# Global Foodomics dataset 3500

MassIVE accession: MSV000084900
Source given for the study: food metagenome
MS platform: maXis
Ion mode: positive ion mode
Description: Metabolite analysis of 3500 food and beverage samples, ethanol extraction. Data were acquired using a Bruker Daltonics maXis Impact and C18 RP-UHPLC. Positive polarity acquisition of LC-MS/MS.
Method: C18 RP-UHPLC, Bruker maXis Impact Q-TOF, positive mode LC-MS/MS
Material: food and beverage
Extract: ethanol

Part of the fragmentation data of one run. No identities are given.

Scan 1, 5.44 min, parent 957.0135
70.0667:25.0
120.0796:42.5
150.0574:31.4
183.1487:24.7
197.1279:40.8
199.1059:35.2
217.1311:33.3
226.1184:45.4
227.1004:58.3
245.1260:40.3
249.1238:25.3
298.1736:28.5
323.1707:25.1
326.1682:66.0
340.1590:68.4
342.1784:30.0
365.2173:26.6
453.2396:32.6
455.2652:38.4
475.2177:100.0
583.3171:99.6
584.3210:31.5
638.3455:43.8
809.4069:29.8
867.9521:32.4
868.4554:25.0
871.4651:30.2
933.5286:28.1

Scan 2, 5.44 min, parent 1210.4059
183.1490:14.2
197.1254:18.4
200.1022:15.4
244.1646:23.3
296.1599:14.2
296.1966:26.7
323.1657:15.6
394.2009:14.8
395.2250:21.4
395.2629:15.4
453.2440:25.0
509.2685:15.9
526.2664:34.5
541.2900:24.3
566.3205:21.8
583.3256:14.5
599.3174:19.8
622.3475:16.9
673.3361:15.2
698.3823:45.3
699.3815:22.7
726.8926:100.0
727.3940:82.8
727.8932:38.8
840.4738:15.0
861.4438:44.2
862.4436:17.7
935.5292:15.6

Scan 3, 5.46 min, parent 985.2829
150.0581:16.9
213.1588:20.7
226.1163:22.6
227.0998:49.9
249.1251:26.0
296.1932:18.4
326.1694:45.2
340.1586:47.1
342.1787:19.5
365.2142:15.6
376.2211:21.2
453.2408:30.7
455.2589:29.4
475.2184:100.0
476.2210:23.2
537.2986:15.7
583.3193:82.1
584.3219:31.4
609.3349:17.4
620.3378:27.6
638.3466:33.8
809.4128:19.1
834.4671:15.1
908.4817:21.4
924.4951:23.1
924.9969:31.3
925.5022:14.9
933.5302:24.1

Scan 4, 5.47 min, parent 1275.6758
183.1484:14.2
227.1022:39.2
298.1741:16.0
308.1928:12.7
326.1678:39.1
342.1786:12.7
395.2621:12.8
409.2430:13.6
455.2635:20.7
457.2640:18.4
475.2190:100.0
476.2194:30.0
583.3188:68.2
584.3222:27.5
638.3444:37.6
730.9440:18.2
731.4413:12.5
859.4476:13.5
859.7762:18.6
867.9587:13.3
868.4516:15.6
871.4587:13.6
929.4873:15.5
1032.6010:24.5
1033.6025:15.9
1057.5267:43.9
1058.5306:24.1
1151.6780:17.2

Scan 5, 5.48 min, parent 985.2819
150.0574:18.3
199.1069:20.3
213.1577:19.0
226.1176:20.1
227.1007:64.1
249.1250:30.6
296.1938:17.7
326.1689:40.8
340.1592:51.0
342.1779:25.7
365.2155:15.9
376.2213:15.1
453.2418:30.4
455.2570:27.4
475.2185:100.0
476.2209:23.0
537.2960:16.5
583.3196:91.3
584.3224:31.7
609.3353:18.7
620.3379:26.1
638.3445:33.5
639.3461:14.9
809.4112:17.9
908.4800:19.2
924.4972:18.8
924.9991:21.8
933.5320:19.9

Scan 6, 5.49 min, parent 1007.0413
197.1261:15.5
199.1055:18.7
201.1216:25.8
226.1171:17.5
227.1012:65.5
249.1247:24.0
296.1945:18.8
300.1900:48.0
326.1695:45.4
340.1599:42.1
342.1790:20.0
365.2153:15.9
453.2422:31.2
455.2616:29.2
463.2515:21.0
472.2886:16.2
475.2170:100.0
476.2204:24.8
583.3187:74.6
584.3205:28.9
609.3378:14.6
638.3459:31.7
707.3708:20.3
809.4116:16.4
908.4754:17.6
933.5284:20.9
968.0148:15.1
968.5129:20.9

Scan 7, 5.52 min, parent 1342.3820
227.1008:32.5
300.1890:13.3
326.1686:32.0
340.1566:9.1
342.1794:8.3
409.2408:8.3
453.2359:8.6
455.2612:12.5
457.2613:8.9
463.2507:9.9
475.2189:100.0
476.2188:26.9
477.2181:9.0
583.3195:64.4
584.3226:26.3
603.2796:9.8
638.3467:24.4
639.3447:8.5
682.3840:9.6
707.3729:8.5
908.4781:8.6
968.0078:11.0
968.5151:9.2
1032.6014:25.0
1033.6034:14.7
1057.5289:40.1
1058.5317:24.3
1071.5769:8.5

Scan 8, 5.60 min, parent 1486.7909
199.1069:6.1
227.1006:18.7
263.1405:9.5
340.1807:19.5
399.1970:7.5
453.2455:7.0
455.2605:8.9
489.2337:100.0
490.2370:20.4
541.2939:9.0
566.3200:6.6
583.3189:50.7
584.3229:19.8
599.3060:13.0
617.2911:15.8
698.3771:32.7
699.3861:8.1
809.4161:8.8
861.4355:30.0
862.4415:14.3
922.4973:8.8
923.4963:5.9
935.5483:12.7
936.5449:6.6
1071.5437:58.2
1072.5494:35.4
1073.5471:11.2
1074.5502:7.9

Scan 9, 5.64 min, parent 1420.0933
227.1002:31.1
228.1046:8.3
263.1400:9.0
340.1829:19.6
342.1803:7.4
440.2465:7.6
453.2405:7.2
455.2614:14.5
489.2334:100.0
490.2378:22.3
491.2432:11.8
499.2792:16.4
541.2922:27.4
583.3193:50.9
584.3222:17.2
617.2866:8.9
662.3522:12.3
809.4185:9.3
922.4945:13.1
935.5425:13.0
936.5533:8.3
1007.5176:7.9
1071.5466:49.2
1072.5458:28.5
1073.5637:9.1
1170.6160:7.9
1274.6592:8.2
1275.6659:8.4

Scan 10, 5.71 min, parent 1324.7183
197.1265:10.9
227.1003:35.5
263.1454:16.6
340.1804:24.9
341.1845:9.8
342.1777:10.2
440.2527:14.0
455.2596:17.2
473.2903:10.6
489.2328:100.0
490.2389:26.0
523.2859:10.7
541.2960:24.2
542.3016:10.9
566.3251:13.1
583.3178:68.9
584.3208:19.1
617.2881:18.9
730.9491:10.5
809.4115:10.2
926.4952:11.2
927.0009:10.5
935.5517:13.5
988.5326:14.4
989.5524:12.2
1071.5430:37.8
1072.5422:24.2
1073.5437:11.1

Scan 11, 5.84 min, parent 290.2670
88.0760:17.7
118.0853:11.0
122.0803:6.0
228.2310:3.3
242.1858:2.5
242.2455:100.0
243.2520:18.7
272.2636:3.8
290.2678:45.8

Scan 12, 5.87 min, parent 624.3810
393.9680:2.0
455.9851:2.0
475.9914:2.0
477.9869:3.9
540.0023:10.2
558.0122:3.5
622.0245:100.0

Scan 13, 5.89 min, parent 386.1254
106.0679:5.2
108.0416:4.7
125.0578:7.0
153.0787:4.2
156.0118:7.2
202.0956:5.1
214.0830:5.2
215.0896:10.2
229.1071:100.0
230.1135:48.7
231.1207:37.4
232.1244:5.0
293.0590:4.9
320.1476:6.0
386.1266:56.5

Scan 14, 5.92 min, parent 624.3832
393.9684:2.3
455.9831:2.4
475.9906:2.5
477.9862:4.4
540.0016:11.2
558.0120:3.7
622.0241:100.0

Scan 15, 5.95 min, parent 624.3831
475.9914:2.1
477.9864:3.9
540.0026:11.0
558.0128:3.8
622.0240:100.0

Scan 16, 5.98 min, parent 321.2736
127.0697:5.8
139.0736:4.6
209.1498:100.0
210.1503:10.1
321.2739:11.7

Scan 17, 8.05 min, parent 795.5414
73.0277:3.3
133.0873:4.6
177.1144:3.1
247.2032:7.1
793.4904:7.4
795.5450:100.0

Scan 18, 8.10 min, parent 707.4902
205.1052:1.7
247.2031:2.4
291.2307:2.8
707.4891:100.0

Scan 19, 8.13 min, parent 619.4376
269.9359:2.3
287.9476:1.7
289.9414:3.7
290.9260:1.6
291.9380:2.1
329.9556:1.9
331.9541:5.9
333.9485:1.8
349.9655:1.5
351.9585:4.3
353.9583:4.2
371.9700:1.5
373.9639:2.8
391.9745:1.6
393.9700:10.1
395.9675:2.0
413.9748:5.9
415.9718:8.5
455.9873:10.4
457.9798:3.0
475.9899:13.7
477.9879:20.7
478.9875:1.9
540.0056:56.2
541.0087:4.7
558.0175:19.3
559.0201:2.1
619.4380:100.0

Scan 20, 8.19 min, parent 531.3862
531.2891:4.8
531.3859:100.0

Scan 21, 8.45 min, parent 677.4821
677.3629:2.0
677.4819:100.0

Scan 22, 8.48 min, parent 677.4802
677.3699:3.9
677.4803:100.0

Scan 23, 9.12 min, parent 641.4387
391.3110:5.3
641.4341:100.0

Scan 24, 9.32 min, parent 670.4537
622.0264:3.8
667.4031:9.3
668.3937:3.9
670.4549:100.0

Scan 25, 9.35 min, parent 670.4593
621.9993:3.8
667.4141:6.0
670.4568:100.0

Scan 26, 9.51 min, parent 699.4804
389.2654:4.8
575.5005:6.3
699.4773:100.0

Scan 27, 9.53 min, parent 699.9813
175.1335:4.6
575.5013:3.6
699.9818:100.0

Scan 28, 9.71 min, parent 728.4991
175.1341:3.6
389.2495:3.0
599.4985:2.9
728.4984:100.0

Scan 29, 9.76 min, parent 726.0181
215.1450:100.0
447.2971:85.3

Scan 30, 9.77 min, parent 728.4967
337.1057:3.1
601.5226:1.8
728.4977:100.0

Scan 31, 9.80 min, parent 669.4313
646.4180:4.7
646.9376:6.3
667.4033:22.9
669.4321:100.0

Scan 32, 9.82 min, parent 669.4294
284.8173:3.5
646.4308:9.3
646.9247:6.9
667.3873:8.4
669.4308:100.0

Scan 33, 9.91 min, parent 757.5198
184.0737:57.5
389.2515:3.1
755.4700:2.7
757.5206:100.0

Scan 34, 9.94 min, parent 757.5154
117.0882:1.4
184.0750:29.4
185.0768:2.0
186.1222:1.9
244.1679:3.2
389.2591:1.7
505.3392:1.6
563.3774:2.1
679.4474:1.7
737.5085:1.6
755.4600:3.2
757.5196:100.0

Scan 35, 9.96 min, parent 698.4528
575.5092:7.3
576.5154:3.1
675.4529:7.7
675.9305:3.9
698.4506:100.0

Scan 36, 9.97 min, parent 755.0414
117.0924:40.6
184.0737:100.0
621.4203:26.5

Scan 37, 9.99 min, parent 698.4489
533.3249:2.4
599.4944:2.1
675.4480:5.3
675.9486:4.3
676.4511:3.1
698.4527:100.0

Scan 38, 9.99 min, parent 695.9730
675.4404:100.0
675.9495:63.0
676.4472:57.7

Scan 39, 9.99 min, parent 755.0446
184.0737:100.0
389.2521:15.3
621.4220:18.6

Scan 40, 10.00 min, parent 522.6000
520.5830:6.5
522.5989:100.0

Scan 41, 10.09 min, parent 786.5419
175.1323:2.8
184.0742:82.9
185.0753:3.5
186.1281:2.7
786.5376:100.0

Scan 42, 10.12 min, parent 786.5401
117.0903:1.6
175.1332:2.2
184.0743:44.2
185.0786:3.8
186.1250:1.2
233.1813:1.2
447.2998:1.4
505.3354:1.5
603.5289:1.0
621.4290:1.4
679.4567:1.1
737.5063:2.2
786.5402:100.0

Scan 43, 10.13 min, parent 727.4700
87.0444:3.4
704.4636:3.7
704.9717:6.4
727.4738:100.0

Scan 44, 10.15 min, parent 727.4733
87.0464:3.1
203.1257:2.7
475.2942:2.6
534.3384:1.6
601.5239:3.5
704.4666:9.5
704.9739:4.4
705.4723:1.6
727.4709:100.0

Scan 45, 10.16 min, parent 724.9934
148.9994:77.8
597.4856:70.1
704.4695:100.0
704.9573:68.3

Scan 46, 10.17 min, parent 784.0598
184.0741:100.0
186.1252:4.9
389.2566:4.6
447.2883:7.6
564.3806:5.7
599.5078:6.0
679.4573:8.6
737.5039:5.3

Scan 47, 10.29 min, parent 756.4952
87.0473:2.2
99.0799:1.7
184.0745:19.9
533.3338:2.2
707.4473:1.7
733.5003:3.6
733.9948:5.0
734.4943:1.9
756.4905:100.0

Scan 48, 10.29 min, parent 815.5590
184.0741:11.6
815.5609:100.0

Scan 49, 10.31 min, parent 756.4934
87.0453:2.3
184.0742:19.2
200.1196:2.1
417.2491:2.5
533.3395:2.3
591.3678:2.2
649.4171:1.5
707.4634:1.3
733.4899:4.5
733.9874:1.7
734.5051:2.4
756.4925:100.0

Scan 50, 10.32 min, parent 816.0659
184.0744:7.2
186.1226:1.3
337.1053:1.2
389.2469:1.3
563.3832:2.0
621.4173:2.2
814.5447:4.4
816.0630:100.0

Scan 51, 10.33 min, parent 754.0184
184.0735:47.8
417.2451:48.2
533.3374:38.9
733.4933:100.0
733.9838:50.4
734.5057:34.1
